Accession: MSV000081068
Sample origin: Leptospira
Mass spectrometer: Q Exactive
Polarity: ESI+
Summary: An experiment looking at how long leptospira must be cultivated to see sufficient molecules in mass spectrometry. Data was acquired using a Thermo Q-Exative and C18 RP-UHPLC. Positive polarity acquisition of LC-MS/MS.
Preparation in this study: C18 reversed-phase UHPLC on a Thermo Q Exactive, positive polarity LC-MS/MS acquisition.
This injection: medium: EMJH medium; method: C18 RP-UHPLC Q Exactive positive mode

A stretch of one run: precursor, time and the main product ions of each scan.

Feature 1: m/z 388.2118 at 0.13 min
# minor
105.0334 228.2292 267.0630 346.8948
# dominant
74.0966 163.0745

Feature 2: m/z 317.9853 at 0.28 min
# minor
106.0239 124.9374 164.9300 185.9904 199.9777 216.9848 219.0826 223.9462 242.0164 252.9182 261.0301 295.9604
# intermediate
167.9798
# dominant
198.9742 260.0268

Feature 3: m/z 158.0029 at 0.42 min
# minor
55.9349 56.9653 78.9972 90.9478 102.0913 102.9702 107.9507 111.9683 125.9613 128.9508 135.9454 146.9612 153.9559 158.0029
# intermediate
84.9598 97.0077 106.9920
# dominant
125.0026

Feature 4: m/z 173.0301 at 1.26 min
# minor
84.9598 88.0394 89.9398 90.9477 99.0035 107.9503 109.1014 125.9610 130.9665 149.9612 167.9509
# intermediate
90.9033 131.9299 132.0037 148.9771 149.9405
# dominant
122.0193 150.0143

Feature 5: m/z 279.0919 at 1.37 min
# minor
57.0703 90.9767 213.9219 214.9216 218.9297 232.8780 237.9092 238.8707 256.8832 274.9189
# intermediate
80.9481 84.9597 200.9189 219.0576 228.9140 256.9091
# dominant
149.0234 279.0930

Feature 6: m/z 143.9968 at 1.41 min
# minor
56.9653 70.0129 88.0232 97.0076 120.0236 120.9808 121.9661
# intermediate
79.0180 102.9703 122.0193
# dominant
84.9598

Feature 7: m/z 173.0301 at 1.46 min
# minor
88.0394 89.9399 90.9032 90.9478 99.0033 107.9504 109.1011 125.9610 130.9665 131.9299 149.9610 149.9780 167.9506
# intermediate
132.0036 148.9772 149.9405
# dominant
122.0193 150.0143

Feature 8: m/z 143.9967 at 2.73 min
# minor
56.9652 80.0159 81.0144 84.9597 102.9701 121.9660 122.0191
# intermediate
70.0128 88.0231
# dominant
79.0180

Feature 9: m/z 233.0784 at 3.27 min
# minor
80.9481 83.0218 83.9875 101.9503 105.0335 113.0536 185.8605 199.9617 210.9500
# intermediate
184.0732
# dominant
233.0782

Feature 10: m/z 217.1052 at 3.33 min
# minor
90.9763 128.9508 134.0126 152.8969 152.9735 153.9375 153.9750 169.9892 170.9848 171.9852 194.9820
# intermediate
80.9480 134.8863 176.9722 184.0730 197.0123
# dominant
105.0336 217.1047

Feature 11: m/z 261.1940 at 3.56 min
# minor
57.0704 80.9483
# dominant
90.9767 261.1916

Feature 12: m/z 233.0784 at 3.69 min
# minor
82.9451 83.0218
# intermediate
184.0739
# dominant
233.0787

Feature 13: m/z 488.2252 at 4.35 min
# minor
140.0678 210.9676 365.1456 371.1638 383.1604 402.1722 420.1811 424.1843 437.1889 442.1925 447.1781
# dominant
401.1676 419.1777

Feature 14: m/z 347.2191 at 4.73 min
# minor
73.0082 136.0618 296.7364
# intermediate
80.9481
# dominant
347.2197

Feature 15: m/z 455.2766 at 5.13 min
# minor
59.0609 80.9480 82.9449 109.1005 194.1201 298.8897 413.2079 451.0899
# dominant
455.2767

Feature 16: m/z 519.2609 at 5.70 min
# minor
80.9479 89.0599 251.0463 307.1087 363.1728 364.1748 419.2342 475.2975
# dominant
309.2781 519.2609
